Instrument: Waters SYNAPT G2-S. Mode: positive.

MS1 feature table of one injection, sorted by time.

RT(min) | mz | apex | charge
10.30 | 191.129 | 3.0e2 | -
10.30 | 259.079 | 2.8e2 | -
10.30 | 281.076 | 2.6e2 | -
10.30 | 639.259 | 2.4e2 | -
10.30 | 357.115 | 2.1e2 | -
10.38 | 273.167 | 1.9e3 | -
10.38 | 349.271 | 1.3e3 | -
10.38 | 167.084 | 6.9e2 | -
10.38 | 164.119 | 6.3e2 | -
10.38 | 280.096 | 4.5e2 | -
10.38 | 740.753 | 4.0e2 | -
10.38 | 609.257 | 3.4e2 | -
10.38 | 122.072 | 2.8e2 | -
10.38 | 259.167 | 2.4e2 | -
10.38 | 347.134 | 2.2e2 | -
10.44 | 338.283 | 3.5e3 | 1
10.44 | 271.188 | 9.5e2 | -
10.44 | 243.120 | 8.6e2 | -
10.44 | 305.157 | 4.5e2 | -
10.44 | 284.821 | 3.9e2 | -
10.44 | 489.193 | 3.5e2 | -
10.44 | 166.134 | 2.5e2 | -
10.44 | 604.785 | 1.8e2 | -
10.52 | 524.359 | 3.8e3 | -
10.52 | 182.058 | 1.7e3 | -
10.52 | 289.068 | 7.7e2 | -
10.52 | 245.137 | 4.5e2 | -
10.52 | 259.153 | 3.8e2 | -
10.52 | 734.808 | 3.5e2 | -
10.52 | 164.106 | 3.0e2 | -
10.52 | 559.089 | 2.9e2 | -
10.52 | 468.803 | 2.8e2 | -
10.52 | 832.692 | 2.6e2 | -
10.52 | 246.104 | 2.5e2 | -
10.52 | 126.077 | 2.1e2 | -
10.52 | 221.075 | 1.9e2 | -
10.58 | 215.126 | 2.8e3 | -
10.58 | 152.119 | 8.5e2 | -
10.58 | 248.871 | 7.7e2 | -
10.58 | 384.844 | 5.2e2 | -
10.58 | 134.072 | 4.3e2 | -
10.58 | 285.130 | 4.2e2 | -
10.58 | 195.124 | 3.8e2 | -
10.58 | 138.092 | 3.4e2 | -
10.58 | 698.774 | 2.4e2 | -
10.58 | 191.116 | 2.4e2 | -
10.64 | 230.248 | 6.7e2 | -
10.64 | 557.092 | 5.8e2 | -
10.64 | 165.102 | 5.3e2 | -
10.64 | 174.083 | 5.1e2 | -
10.64 | 147.092 | 3.8e2 | -
10.64 | 175.123 | 3.7e2 | -
10.64 | 244.926 | 3.6e2 | -
10.64 | 203.130 | 2.9e2 | -
10.71 | 229.141 | 3.9e3 | -
10.71 | 317.120 | 2.8e3 | -
10.71 | 553.379 | 2.2e3 | -
10.71 | 214.113 | 3.4e2 | -
10.71 | 262.113 | 2.0e2 | -
10.71 | 488.872 | 1.7e2 | -
10.77 | 611.183 | 4.9e3 | 1
10.77 | 561.367 | 1.0e3 | -
10.77 | 639.214 | 9.7e2 | -
10.77 | 301.162 | 7.6e2 | -
10.77 | 682.793 | 4.6e2 | -
10.77 | 216.835 | 4.3e2 | -
10.77 | 135.003 | 4.0e2 | -
10.77 | 846.701 | 2.6e2 | -
10.77 | 152.083 | 2.6e2 | -
10.85 | 530.846 | 7.5e2 | -
10.85 | 200.864 | 4.7e2 | -
10.85 | 329.192 | 2.9e2 | -
10.91 | 245.099 | 9.5e2 | -
10.91 | 318.124 | 5.2e2 | -
10.91 | 178.122 | 4.7e2 | -
10.91 | 169.135 | 2.5e2 | -
10.91 | 407.129 | 2.4e2 | -
10.91 | 182.190 | 2.2e2 | -
10.91 | 272.190 | 2.0e2 | -
10.99 | 457.270 | 2.2e3 | -
10.99 | 441.296 | 1.9e3 | 1
10.99 | 631.107 | 8.3e2 | -
10.99 | 383.125 | 7.0e2 | -
10.99 | 216.129 | 5.9e2 | -
10.99 | 382.312 | 5.3e2 | -
10.99 | 718.835 | 5.1e2 | -
10.99 | 114.092 | 4.0e2 | -
10.99 | 126.087 | 3.5e2 | -
10.99 | 498.902 | 3.0e2 | -
10.99 | 724.778 | 2.8e2 | -
10.99 | 829.722 | 2.7e2 | -
10.99 | 395.240 | 2.6e2 | -
11.04 | 179.064 | 1.3e3 | -
11.04 | 367.151 | 7.2e2 | -
11.04 | 452.832 | 4.1e2 | -
11.04 | 604.780 | 2.7e2 | -
11.04 | 565.232 | 2.1e2 | -
11.10 | 138.103 | 1.3e3 | -
11.10 | 650.845 | 5.1e2 | -
11.10 | 666.828 | 4.7e2 | -
